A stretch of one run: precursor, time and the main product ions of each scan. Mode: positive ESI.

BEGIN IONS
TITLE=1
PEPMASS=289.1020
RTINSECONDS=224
102.1164 448
102.1228 671
102.1293 488
111.0377 424
111.0444 823
111.0511 679
121.0581 559
121.0651 655
121.0721 431
123.0719 344
123.0789 376
124.0390 336
124.0461 496
124.0531 328
125.0525 424
127.0347 368
127.0418 424
149.0826 352
149.0903 576
149.0981 464
163.0589 687
163.0670 735
163.0751 416
167.0568 488
167.0650 999
167.0732 959
167.0814 424
188.1210 328
END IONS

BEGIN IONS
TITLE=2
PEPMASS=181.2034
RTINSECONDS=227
95.0365 476
95.0427 999
95.0489 941
95.0551 486
98.9770 254
98.9833 201
103.0491 402
103.0556 476
103.0620 280
105.0378 296
105.0443 322
105.0639 248
105.0704 375
105.0769 254
109.0922 285
109.0988 243
115.0484 280
115.0552 476
115.0620 507
115.0689 243
121.0581 291
121.0651 412
121.0721 264
123.0719 211
135.0895 211
141.0517 259
141.0592 227
163.0751 222
END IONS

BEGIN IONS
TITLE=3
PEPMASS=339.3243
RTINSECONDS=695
95.0737 275
95.0799 708
95.0861 870
95.0923 639
95.0985 251
97.0594 433
97.0656 457
97.0719 301
97.0907 457
97.0969 999
97.1032 992
97.1094 447
102.1165 304
102.1229 450
102.1293 324
107.0785 476
107.0851 751
107.0916 585
107.0982 423
111.0712 291
111.0779 344
121.0932 281
121.1001 374
121.1071 265
135.1044 347
135.1118 615
135.1191 569
135.1265 265
END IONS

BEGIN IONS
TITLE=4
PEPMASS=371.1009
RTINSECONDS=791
97.0907 94
97.0969 90
102.1293 715
110.1029 109
121.1071 90
128.0604 86
135.1118 112
139.0751 82
153.1422 112
155.1291 120
161.1346 86
180.0990 109
183.1115 90
184.1701 187
184.1959 94
192.1318 97
193.0925 131
266.9815 82
270.2812 198
283.2654 999
368.2860 86
368.3957 101
END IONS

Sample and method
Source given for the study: Fungi
Acquired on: micrOTOF
Study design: Crude extracts of fungal strains isolated from the root endosphere of various plant species across Europe were profiled by UPLC-HR-ESI-MS/MS for chemotaxonomy. Each run is a different strain grown in pure culture, so there is no designed comparison between conditions.
Preparation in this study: Crude extracts of fungal pure cultures analysed by UPLC-HR-ESI-MS/MS on a micrOTOF instrument.
Setting: root endosphere of plants, Europe
Material: crude extract of pure culture
Method: UPLC-HR-ESI-MS/MS micrOTOF
Title: Metabolomics-based chemotaxonomy of root endophytic fungi - UPLC-HR-ESI-MS/MS dataset
